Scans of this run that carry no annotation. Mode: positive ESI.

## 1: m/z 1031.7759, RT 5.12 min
strong (>30%): 1031.783 697.530
medium (5-30%): 971.513 698.540 584.246 679.389 700.491 640.336 623.298 104.104

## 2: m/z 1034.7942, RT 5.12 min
strong (>30%): 1034.802 697.522 413.266 644.290
medium (5-30%): 643.302 638.450 698.503 1003.935 414.274 638.465

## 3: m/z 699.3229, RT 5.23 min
strong (>30%): 516.469 184.074 697.528 640.470 682.405
medium (5-30%): 675.546 639.447 638.463 579.552 682.393

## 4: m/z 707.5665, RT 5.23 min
strong (>30%): 707.565
medium (5-30%): 648.494 524.501
weak (<5%): 494.497 518.496 500.488 184.073

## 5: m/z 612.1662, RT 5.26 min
strong (>30%): 612.168 281.050 355.071 297.083
medium (5-30%): 223.064 595.132 207.033 371.099 299.063 487.052

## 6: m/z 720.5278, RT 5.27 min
strong (>30%): 621.348 720.535
weak (<5%): 100.112 500.485 415.182 518.493 690.994 184.073 680.444

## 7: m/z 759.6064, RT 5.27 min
strong (>30%): 701.560
medium (5-30%): 184.074

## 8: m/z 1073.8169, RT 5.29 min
strong (>30%): 723.541 1073.815
medium (5-30%): 664.460 724.540
weak (<5%): 643.335 1053.029 665.454 540.475 1070.366 700.537

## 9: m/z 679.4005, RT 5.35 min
strong (>30%): 184.074 59.063
medium (5-30%): 185.078 621.337 186.075 621.367

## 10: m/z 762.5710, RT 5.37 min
strong (>30%): 704.518 762.576
medium (5-30%): 184.073
weak (<5%): 724.536 675.539 689.554 723.531

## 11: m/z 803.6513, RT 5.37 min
strong (>30%): 803.653 413.265 744.462
medium (5-30%): 620.469 184.072 619.466
weak (<5%): 598.492 743.468 146.980 786.507

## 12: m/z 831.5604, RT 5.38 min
strong (>30%): 831.562
medium (5-30%): 773.548 727.503 184.071 771.544 503.293 749.558 711.536
weak (<5%): 219.172 606.402

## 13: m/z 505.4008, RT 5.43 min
strong (>30%): 505.400 59.063
medium (5-30%): 470.365
weak (<5%): 487.451 422.228 445.385 114.095

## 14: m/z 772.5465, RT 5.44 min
strong (>30%): 772.544
medium (5-30%): 184.073 712.542
weak (<5%): 653.467 711.551 529.483 755.525 713.483

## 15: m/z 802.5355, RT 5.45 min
strong (>30%): 802.531
medium (5-30%): 743.456 619.465
weak (<5%): 597.485 146.981 184.072

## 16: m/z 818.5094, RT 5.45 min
strong (>30%): 818.508
medium (5-30%): 731.537 759.438 760.574
weak (<5%): 184.073 219.172 730.535 635.447 220.174 758.570

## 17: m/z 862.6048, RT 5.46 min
strong (>30%): 804.552
medium (5-30%): 862.602 184.073 777.520
weak (<5%): 602.517 775.564 802.538 782.504 718.451

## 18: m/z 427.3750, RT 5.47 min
strong (>30%): 185.116 427.369 410.411 315.255
medium (5-30%): 139.113 343.201 392.374 69.073 81.074 409.269

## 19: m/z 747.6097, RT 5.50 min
strong (>30%): 747.601 184.073
medium (5-30%): 689.560
weak (<5%): 741.547 742.553 729.592 730.529 693.446 569.445 683.476

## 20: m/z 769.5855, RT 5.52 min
strong (>30%): 710.424 184.073
medium (5-30%): 586.520 710.524 185.077 162.956 752.508 709.425 586.426 629.391

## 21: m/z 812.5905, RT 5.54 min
strong (>30%): 754.536 812.589
medium (5-30%): 184.074 627.529 752.520
weak (<5%): 626.518

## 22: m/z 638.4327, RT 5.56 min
strong (>30%): 638.433 621.310
medium (5-30%): 88.113 565.244 509.186
weak (<5%): 453.122 279.116 335.177 271.206 636.394

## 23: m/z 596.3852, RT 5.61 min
strong (>30%): 596.385 551.327 439.202
medium (5-30%): 495.269 383.140
weak (<5%): 327.085 88.113

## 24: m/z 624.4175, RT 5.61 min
strong (>30%): 624.419
medium (5-30%): 473.375 607.425 473.347 74.100 133.066
weak (<5%): 323.297 287.259 119.086 455.332

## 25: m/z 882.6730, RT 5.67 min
strong (>30%): 781.554 184.074
medium (5-30%): 780.559 882.677 824.570 446.145 756.539 782.560 778.525 446.169

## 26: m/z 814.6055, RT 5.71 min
strong (>30%): 756.552
medium (5-30%): 814.603 184.073
weak (<5%): 755.461 631.468

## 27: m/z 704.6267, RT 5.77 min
strong (>30%): 184.074 185.076
medium (5-30%): 686.567 125.000 702.333 184.962
weak (<5%): 86.099 184.856 166.063 627.494

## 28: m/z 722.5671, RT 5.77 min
strong (>30%): 520.504 693.011 502.494 184.073 682.443
medium (5-30%): 280.264 652.436 462.793 346.015 704.572

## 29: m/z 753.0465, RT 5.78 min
strong (>30%): 725.556 703.570 184.073
medium (5-30%): 753.049 666.477 542.492 619.476 743.464 726.552 524.303

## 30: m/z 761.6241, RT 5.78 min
strong (>30%): 703.574
medium (5-30%): 184.073

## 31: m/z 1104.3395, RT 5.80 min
strong (>30%): 703.575 725.556 1104.335
medium (5-30%): 726.557 184.074 704.580 666.484 780.546 727.555 802.527

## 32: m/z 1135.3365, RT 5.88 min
strong (>30%): 782.568 706.537
medium (5-30%): 744.549 184.074 783.569 757.558 783.601 805.561 778.548
weak (<5%): 707.535

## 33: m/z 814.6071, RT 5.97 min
strong (>30%): 629.540 756.552
medium (5-30%): 628.536 673.518 627.532 184.073
weak (<5%): 342.308 341.306 343.310 754.538

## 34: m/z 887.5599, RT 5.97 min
strong (>30%): 887.554 627.533
medium (5-30%): 341.305
weak (<5%): 184.074 805.555 283.020 869.576 789.646 827.549 813.441

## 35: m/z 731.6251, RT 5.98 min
strong (>30%): 184.073 185.076
medium (5-30%): 186.078
weak (<5%): 713.584 729.263 125.000

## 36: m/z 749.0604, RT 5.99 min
strong (>30%): 749.063
medium (5-30%): 184.074 529.519 727.571 705.615
weak (<5%): 639.310 546.527 739.569 668.508 528.522

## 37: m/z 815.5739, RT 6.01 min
strong (>30%): 806.570 807.573 815.567 732.554 184.073
medium (5-30%): 757.562 630.546 628.537 629.548 674.529

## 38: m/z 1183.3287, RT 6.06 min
strong (>30%): 828.551 1183.328 806.568 754.532
medium (5-30%): 732.555 829.548 184.073 807.577
weak (<5%): 769.477 804.551

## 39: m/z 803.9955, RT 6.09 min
strong (>30%): 782.568 783.570 184.073 784.572
medium (5-30%): 745.476 621.484 185.077 758.570
weak (<5%): 745.560 125.001

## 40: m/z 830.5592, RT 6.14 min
strong (>30%): 830.563
medium (5-30%): 184.074
weak (<5%): 771.489 804.554 780.552 647.495 758.574 185.078 597.482 621.474

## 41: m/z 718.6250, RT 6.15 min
strong (>30%): 184.074
medium (5-30%): 185.077
weak (<5%): 700.584 125.000 716.305 86.098

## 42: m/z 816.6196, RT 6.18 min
strong (>30%): 758.570
medium (5-30%): 816.615 184.074
weak (<5%): 631.560

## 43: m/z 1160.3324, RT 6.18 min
strong (>30%): 780.552 758.567 804.552 1160.334 782.567
medium (5-30%): 781.550 184.073 805.557 759.578 721.481

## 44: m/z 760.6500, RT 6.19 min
strong (>30%): 184.073 185.076 186.077
medium (5-30%): 758.148 125.000
weak (<5%): 86.098 497.342 498.346 577.508

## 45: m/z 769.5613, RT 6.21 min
strong (>30%): 758.566
medium (5-30%): 184.074 721.477 597.483 759.570
weak (<5%): 760.570 761.574 575.504 502.326 762.576

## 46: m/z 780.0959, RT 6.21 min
strong (>30%): 721.475 759.568 597.485 758.567 184.074 760.576
medium (5-30%): 575.500 146.982
weak (<5%): 185.077

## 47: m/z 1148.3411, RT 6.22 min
strong (>30%): 780.546 758.565
medium (5-30%): 1148.330 721.473 781.547
weak (<5%): 184.072 759.569 597.479

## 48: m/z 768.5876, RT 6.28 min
strong (>30%): 768.584 579.534
medium (5-30%): 184.073 751.546
weak (<5%): 709.478 759.568 585.483 599.505 627.525 327.286

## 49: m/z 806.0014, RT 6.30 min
strong (>30%): 785.585 784.584 184.073 786.588 747.492
medium (5-30%): 623.499 601.517 185.077
weak (<5%): 146.981 747.580

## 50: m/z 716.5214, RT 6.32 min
strong (>30%): 575.503 716.530
medium (5-30%): 184.074
weak (<5%): 306.281

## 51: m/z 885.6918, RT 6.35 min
strong (>30%): 784.581
medium (5-30%): 785.589 184.073 786.588
weak (<5%): 608.562 806.575 185.077 798.595

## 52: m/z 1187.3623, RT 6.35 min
strong (>30%): 806.565 784.585 1187.357
medium (5-30%): 807.571 785.585 184.074 808.585 747.495
weak (<5%): 782.568 623.506

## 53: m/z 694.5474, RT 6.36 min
strong (>30%): 579.533
medium (5-30%): 694.543
weak (<5%): 327.199 407.257 677.516

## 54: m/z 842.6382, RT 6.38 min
strong (>30%): 784.586
medium (5-30%): 842.640 184.074

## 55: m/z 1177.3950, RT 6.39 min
strong (>30%): 784.585 785.588
medium (5-30%): 786.590 184.074

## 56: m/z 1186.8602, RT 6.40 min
strong (>30%): 784.584 806.565
medium (5-30%): 785.586 807.578 808.589 758.570 772.579 184.073 780.555 804.560

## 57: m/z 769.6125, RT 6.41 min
strong (>30%): 580.537
medium (5-30%): 579.532 628.528 752.549 184.073
weak (<5%): 626.520 185.076 627.522 186.078 753.584

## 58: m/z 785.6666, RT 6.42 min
strong (>30%): 184.073 185.076
medium (5-30%): 783.082 125.001
weak (<5%): 86.098 184.962 497.343 602.521 496.340

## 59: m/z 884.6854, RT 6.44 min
strong (>30%): 784.583 785.587 184.074
medium (5-30%): 797.583 783.572 797.611 840.539
weak (<5%): 786.590 796.579 607.573

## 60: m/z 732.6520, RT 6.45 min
strong (>30%): 184.073 185.076
medium (5-30%): 714.597 730.269 125.000
weak (<5%): 86.098

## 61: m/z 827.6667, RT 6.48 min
strong (>30%): 827.660
medium (5-30%): 769.587 184.073
weak (<5%): 463.333 809.657 768.582 744.587 810.599 810.565 642.546

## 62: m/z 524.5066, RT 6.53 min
strong (>30%): 506.494 236.237
medium (5-30%): 488.477 250.251 184.071 254.254
weak (<5%): 224.240 489.472 506.355 504.889

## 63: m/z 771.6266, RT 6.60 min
strong (>30%): 760.583 184.073
medium (5-30%): 723.487 761.583 599.500 185.076
weak (<5%): 186.077 577.517 504.345 762.590

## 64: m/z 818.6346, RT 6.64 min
strong (>30%): 760.583
medium (5-30%): 184.073
weak (<5%): 677.550

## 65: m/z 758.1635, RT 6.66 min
strong (>30%): 184.074
medium (5-30%): 185.077
weak (<5%): 125.000

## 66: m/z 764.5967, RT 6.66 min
strong (>30%): 764.595
medium (5-30%): 579.534 184.073 186.078
weak (<5%): 185.077 187.081

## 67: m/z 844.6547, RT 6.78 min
strong (>30%): 786.599 844.644
medium (5-30%): 184.073

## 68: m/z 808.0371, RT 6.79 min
strong (>30%): 787.600 786.598 788.605 184.073
medium (5-30%): 749.504 625.514 185.075
weak (<5%): 603.539 784.086 186.079

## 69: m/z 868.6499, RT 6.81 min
strong (>30%): 810.597
medium (5-30%): 868.650 184.074
weak (<5%): 683.594 808.568

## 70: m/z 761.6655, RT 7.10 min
strong (>30%): 184.073 185.076
medium (5-30%): 186.078 743.631
weak (<5%): 759.209 124.999

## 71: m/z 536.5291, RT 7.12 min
strong (>30%): 536.530 265.272
medium (5-30%): 264.269 266.275 518.523
weak (<5%): 283.281 253.272 284.283 252.268 506.519

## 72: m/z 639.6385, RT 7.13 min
strong (>30%): 639.636 88.113
medium (5-30%): 534.524 264.268 552.524
weak (<5%): 552.544 622.313 516.518 510.193 282.277

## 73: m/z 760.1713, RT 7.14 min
strong (>30%): 184.074
medium (5-30%): 185.076
weak (<5%): 125.000 742.630 758.197 741.625

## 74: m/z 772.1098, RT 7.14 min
strong (>30%): 184.074 762.600
medium (5-30%): 759.633 772.107 763.599 630.550 722.539 631.557 185.075
weak (<5%): 725.494

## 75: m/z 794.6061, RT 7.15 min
strong (>30%): 794.599
medium (5-30%): 653.546 184.073
weak (<5%): 735.526 781.618

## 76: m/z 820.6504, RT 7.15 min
strong (>30%): 762.599
medium (5-30%): 184.074
weak (<5%): 761.529 637.548

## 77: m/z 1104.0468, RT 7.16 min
strong (>30%): 534.519 552.531
medium (5-30%): 264.267 516.509 772.619 762.597

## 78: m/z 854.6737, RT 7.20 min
strong (>30%): 796.618 854.669
medium (5-30%): 184.073
weak (<5%): 794.617 753.565

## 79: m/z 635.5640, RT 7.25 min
strong (>30%): 618.515 600.504 338.276 337.272
medium (5-30%): 340.292 339.291 336.263 335.258
weak (<5%): 261.223 617.524

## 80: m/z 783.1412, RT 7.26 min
strong (>30%): 184.073
medium (5-30%): 724.570 724.536 600.548 642.556 185.075 780.548 724.494 389.290 600.572

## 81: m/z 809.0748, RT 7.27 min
strong (>30%): 749.561 625.569 748.561 784.585
medium (5-30%): 751.525 184.074 624.564 789.628 750.563 783.640

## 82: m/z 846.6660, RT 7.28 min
strong (>30%): 788.613
medium (5-30%): 184.073
weak (<5%): 759.574

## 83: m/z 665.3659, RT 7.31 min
strong (>30%): 623.323 567.262 665.366
medium (5-30%): 605.314 215.142 271.204 549.262 511.202 305.034 159.081

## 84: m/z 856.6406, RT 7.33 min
strong (>30%): 856.640 798.630
medium (5-30%): 184.074
weak (<5%): 757.639 796.637 797.513 739.633 219.174 577.565 797.637

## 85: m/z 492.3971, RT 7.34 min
strong (>30%): 102.128 492.402
medium (5-30%): 475.291 363.168 419.238 100.113 101.115 149.021
weak (<5%): 307.107 411.096

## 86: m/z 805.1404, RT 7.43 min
strong (>30%): 795.633 184.073 773.644
medium (5-30%): 746.604 796.648 737.562 762.555 777.529 788.627 773.670

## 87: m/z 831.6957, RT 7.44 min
strong (>30%): 831.686 773.650
medium (5-30%): 184.073
weak (<5%): 813.677

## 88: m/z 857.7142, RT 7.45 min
strong (>30%): 799.661
medium (5-30%): 184.073
weak (<5%): 797.636 798.626 758.569 770.609

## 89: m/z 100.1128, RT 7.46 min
strong (>30%): 100.114 55.058 83.087
weak (<5%): 53.041 58.071 55.080 67.057

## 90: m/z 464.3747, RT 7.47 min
strong (>30%): 74.098
medium (5-30%): 447.107 429.387 434.310 278.154 321.185 278.113
weak (<5%): 84.078 447.335 429.378

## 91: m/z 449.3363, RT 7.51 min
strong (>30%): 449.335 59.063 419.311
medium (5-30%): 410.305 162.946
weak (<5%): 419.808 262.249 350.341 222.019 184.071

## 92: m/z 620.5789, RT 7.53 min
strong (>30%): 620.581
medium (5-30%): 602.586 359.306 133.088
weak (<5%): 603.403 183.211 602.555 177.112 89.059 533.351

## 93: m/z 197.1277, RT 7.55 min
strong (>30%): 197.130 113.036 155.084
medium (5-30%): 137.105 155.980 141.094 114.957 152.924 95.065
weak (<5%): 113.058

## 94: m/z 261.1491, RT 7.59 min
strong (>30%): 98.976 141.004 159.034
medium (5-30%): 99.980 139.998 201.065 160.040 158.993 178.063 160.003

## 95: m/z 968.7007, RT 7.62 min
strong (>30%): 968.694 908.612
medium (5-30%): 908.640
weak (<5%): 867.649 907.638 304.021 908.563 907.592 787.676 813.694

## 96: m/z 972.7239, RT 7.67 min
strong (>30%): 972.734 954.723 630.616
medium (5-30%): 792.679 648.619 787.684 612.598 264.268 912.655
weak (<5%): 262.256

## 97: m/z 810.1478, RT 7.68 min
strong (>30%): 750.573 626.583 751.575
medium (5-30%): 627.592 810.151 184.073
weak (<5%): 146.980 586.592 808.063 808.042

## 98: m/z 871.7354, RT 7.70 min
strong (>30%): 813.681
medium (5-30%): 871.733 184.073
weak (<5%): 811.653 812.570 795.668

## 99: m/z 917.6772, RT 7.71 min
strong (>30%): 917.667 835.663
medium (5-30%): 776.593 816.650
weak (<5%): 652.607 809.634 816.622 184.072 810.661 652.590

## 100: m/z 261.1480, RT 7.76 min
strong (>30%): 98.976 160.035 141.006 140.003 159.032
medium (5-30%): 201.057 201.099 99.980 220.097 200.065

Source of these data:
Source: Homo sapiens
Sample: method: reversed-phase LC-MS, positive mode, QTOF; clinical group: healthy control; material: plasma; treatment: rest
Title: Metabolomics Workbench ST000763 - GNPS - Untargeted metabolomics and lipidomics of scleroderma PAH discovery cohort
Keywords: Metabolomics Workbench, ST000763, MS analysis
